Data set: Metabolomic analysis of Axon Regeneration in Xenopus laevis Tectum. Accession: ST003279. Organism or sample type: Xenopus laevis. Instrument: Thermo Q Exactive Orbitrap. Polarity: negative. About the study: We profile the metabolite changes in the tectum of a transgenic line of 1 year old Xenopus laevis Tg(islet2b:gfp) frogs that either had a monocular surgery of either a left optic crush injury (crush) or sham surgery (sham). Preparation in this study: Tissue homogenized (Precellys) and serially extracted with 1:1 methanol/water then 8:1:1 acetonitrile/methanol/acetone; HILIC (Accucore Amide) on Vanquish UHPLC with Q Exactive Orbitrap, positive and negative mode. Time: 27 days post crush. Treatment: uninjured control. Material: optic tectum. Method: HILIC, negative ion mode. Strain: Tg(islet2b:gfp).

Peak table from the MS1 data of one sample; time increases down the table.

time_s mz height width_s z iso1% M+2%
220 267.9530 1.4e4 6 - - -
220 209.0613 1.3e4 8 - - -
220 273.8275 1.3e4 6 - - -
220 104.9527 1.3e4 9 - - -
220 332.9224 1.3e4 8 - - -
220 140.9118 1.3e4 6 - - -
220 188.9326 1.3e4 12 - - -
220 174.8642 1.3e4 6 - - -
220 300.0315 1.2e4 13 - - -
220 213.8026 1.2e4 5 - - -
220 263.1152 1.2e4 18 - - -
220 325.1846 1.2e4 15 - - -
220 384.9359 1.2e4 7 - - -
220 216.8768 1.2e4 6 - - -
220 145.9408 1.1e4 22 - - -
220 130.9557 1.1e4 7 - - -
220 423.2077 1.1e4 4 - - -
220 114.0163 1.1e4 14 - - -
220 100.9038 1.1e4 4 - - -
220 236.0806 1.1e4 6 - - -
220 265.1481 1.1e4 8 - - -
220 172.9406 1.1e4 8 - - -
220 594.3226 1.1e4 8 - - -
220 215.8682 1.1e4 8 - - -
220 139.8960 1.1e4 42 - - -
220 222.8111 1.1e4 4 - - -
220 143.8642 1.0e4 5 - - -
220 178.8798 1.0e4 15 - - -
220 204.7912 1.0e4 6 - - -
220 443.6786 1.0e4 8 - - -
220 245.7926 1.0e4 8 - - -
220 368.0843 1.0e4 9 - - -
220 210.8837 1.0e4 5 - - -
220 121.0033 1.0e4 14 - - -
220 142.9089 1.0e4 6 - - -
220 87.7274 9.9e3 5 - - -
220 203.9468 9.7e3 9 - - -
220 226.8238 9.6e3 4 - - -
220 208.8264 9.6e3 8 - - -
220 211.8305 9.4e3 5 - - -
220 257.0466 9.3e3 6 - - -
220 141.8671 9.3e3 13 - - -
220 339.2003 9.2e3 5 - - -
220 272.0625 9.0e3 5 - - -
220 152.9246 8.8e3 8 - - -
220 194.9148 8.7e3 5 - - -
220 107.9846 8.7e3 17 - - -
220 437.6877 8.6e3 7 - - -
220 238.0930 8.5e3 4 - - -
220 240.8552 8.5e3 5 - - -
220 429.1449 8.4e3 6 - - -
220 231.0709 8.2e3 17 - - -
220 194.9238 8.1e3 12 - - -
220 150.9407 8.1e3 8 - - -
220 131.9893 8.0e3 16 - - -
220 308.1716 8.0e3 8 - - -
220 184.8859 8.0e3 10 - - -
220 286.7411 7.9e3 8 - - -
220 264.1356 7.8e3 8 - - -
220 267.7483 7.7e3 5 - - -
220 87.7255 7.6e3 6 - - -
220 108.9008 7.5e3 7 - - -
220 335.9985 7.3e3 5 - - -
220 302.0285 6.9e3 9 - - -
220 168.8748 6.7e3 7 - - -
220 250.8843 6.7e3 9 - - -
220 336.8593 6.6e3 7 - - -
220 215.7995 6.4e3 9 - - -
220 195.8171 6.4e3 20 - - -
220 182.8995 6.3e3 14 - - -
220 135.9119 6.1e3 14 - - -
220 309.0668 6.0e3 21 - - -
220 131.0352 6.0e3 8 - - -
220 445.6757 6.0e3 6 - - -
220 409.1918 5.9e3 7 - - -
220 211.0584 5.7e3 7 - - -
220 254.0123 5.6e3 8 - - -
220 182.0220 5.6e3 10 - - -
220 206.9441 5.5e3 8 - - -
220 100.9027 5.4e3 24 - - -
220 124.9540 5.4e3 12 - - -
220 269.7462 5.4e3 8 - - -
220 230.7662 5.2e3 12 - - -
220 395.1762 5.2e3 9 - - -
220 243.7957 5.2e3 16 - - -
220 98.9478 5.0e3 18 - - -
220 156.8766 4.9e3 4 - - -
220 438.2437 4.7e3 40 - - -
220 309.1016 4.4e3 10 - - -
220 132.0193 4.4e3 8 - - -
220 245.7524 4.3e3 20 - - -
220 206.7890 4.3e3 10 - - -
220 411.6532 4.2e3 8 - - -
220 348.0106 4.1e3 16 - - -
220 141.8940 4.1e3 16 - - -
220 195.8377 4.0e3 10 - - -
220 87.7229 4.0e3 21 - - -
220 186.8831 3.9e3 7 - - -
220 195.7835 3.8e3 7 - - -
221 167.8360 2.4e4 12 - - -
